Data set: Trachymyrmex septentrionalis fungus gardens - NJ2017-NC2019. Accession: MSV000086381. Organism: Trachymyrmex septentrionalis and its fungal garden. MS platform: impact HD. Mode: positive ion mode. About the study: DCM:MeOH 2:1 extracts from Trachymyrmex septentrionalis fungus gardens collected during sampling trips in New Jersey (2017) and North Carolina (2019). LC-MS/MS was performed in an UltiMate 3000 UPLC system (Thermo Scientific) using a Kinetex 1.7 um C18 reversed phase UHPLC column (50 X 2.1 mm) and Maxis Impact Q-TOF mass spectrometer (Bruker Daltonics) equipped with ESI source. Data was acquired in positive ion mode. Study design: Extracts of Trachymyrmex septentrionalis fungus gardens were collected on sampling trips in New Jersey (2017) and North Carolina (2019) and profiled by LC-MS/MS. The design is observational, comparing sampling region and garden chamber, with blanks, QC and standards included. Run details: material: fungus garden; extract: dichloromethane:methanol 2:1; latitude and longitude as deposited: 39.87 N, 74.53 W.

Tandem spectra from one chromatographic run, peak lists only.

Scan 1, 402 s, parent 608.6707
strong (>30%): 608.6714
medium (5-30%): 147.0892 296.3178 313.2061 352.3834 559.4471 560.4490 561.4582 590.6606
weak (<5%): 95.0514 109.0696 121.0712 133.0729 135.0873 149.1055 187.1272 193.1003 199.1273 255.1928 269.2104 297.3192 301.2039 314.2112 353.3897 547.2720 591.6613 605.4564 606.4558

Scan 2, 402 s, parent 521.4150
strong (>30%): 521.4120
medium (5-30%): 481.4325
weak (<5%): 105.0350 135.0876 142.9097 482.4290 491.3608 518.3649 518.4184 519.3207 519.3734 519.4003

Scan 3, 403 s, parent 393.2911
strong (>30%): 148.9973
medium (5-30%): 149.9998 209.1130 393.2904
weak (<5%): 83.0496 123.0871 135.0916 147.0900 157.0753 173.1090 221.1140 391.2902

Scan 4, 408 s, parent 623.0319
strong (>30%): 477.9846 540.0041 623.0317
medium (5-30%): 289.9297 331.9424 351.9505 393.9633 413.9704 415.9652 455.9820 457.9789 475.9890 541.0055 558.0151
weak (<5%): 287.9336 291.9241 329.9486 478.9841 559.0198

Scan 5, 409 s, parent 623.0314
strong (>30%): 540.0034 623.0315
medium (5-30%): 331.9436 351.9498 353.9456 393.9633 413.9699 415.9660 455.9821 457.9779 475.9886 477.9841 541.0070 558.0151
weak (<5%): 289.9294 333.9389 478.9807

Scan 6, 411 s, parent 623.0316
strong (>30%): 477.9850 540.0034 623.0320
medium (5-30%): 331.9440 351.9509 393.9623 413.9697 415.9658 455.9830 457.9766 475.9893 541.0079 558.0151
weak (<5%): 289.9300 290.9160 373.9539 395.9582

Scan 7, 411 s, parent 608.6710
strong (>30%): 608.6702
medium (5-30%): 296.3178 352.3845 353.3902 590.6577
weak (<5%): 133.0750 137.0665 147.0892 149.1042 185.1089 282.3017 297.1518 297.3224 300.3151 313.2610 324.3478 338.3684 356.3805 477.3612 559.4511 560.4536 563.4175 591.6609 592.6644 605.4125 605.4791 606.4698 606.6556

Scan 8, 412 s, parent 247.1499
strong (>30%): 124.0576 148.0612
medium (5-30%): 107.0276 125.0590 149.0627 165.0892
weak (<5%): 83.0251

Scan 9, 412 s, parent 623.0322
strong (>30%): 477.9861 540.0040 558.0153 623.0320
medium (5-30%): 289.9298 331.9429 351.9497 393.9616 413.9698 415.9649 455.9829 457.9784 475.9897 541.0061
weak (<5%): 125.9617 269.9212 287.9336 290.9134 311.9338 329.9470 353.9458 373.9576 478.9843 559.0208

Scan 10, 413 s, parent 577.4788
strong (>30%): 577.4791
medium (5-30%): 493.4213
weak (<5%): 83.0140 193.0639 268.2846 293.2508 296.3192 297.3243 310.3322 324.3513 325.3576 352.3879 494.4222 495.4194 537.3865 562.6287 563.6199 574.4551 574.5251 575.4015 575.4666

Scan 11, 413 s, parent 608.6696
strong (>30%): 608.6701
medium (5-30%): 296.3168 352.3830 353.3877 590.6625
weak (<5%): 121.0713 135.0896 185.1110 193.0981 213.1449 223.0445 241.1810 257.2175 282.3015 297.1530 297.3229 300.3146 313.2616 324.3489 338.3690 355.0574 356.3802 411.3563 559.4460 560.4487 591.6591 605.4814 606.4671

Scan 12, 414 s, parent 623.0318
strong (>30%): 477.9854 540.0035 558.0156 623.0316
medium (5-30%): 289.9288 331.9422 351.9499 393.9632 413.9711 415.9669 455.9827 457.9802 475.9890 541.0062
weak (<5%): 290.9135 353.9474 373.9531 395.9580 559.0178
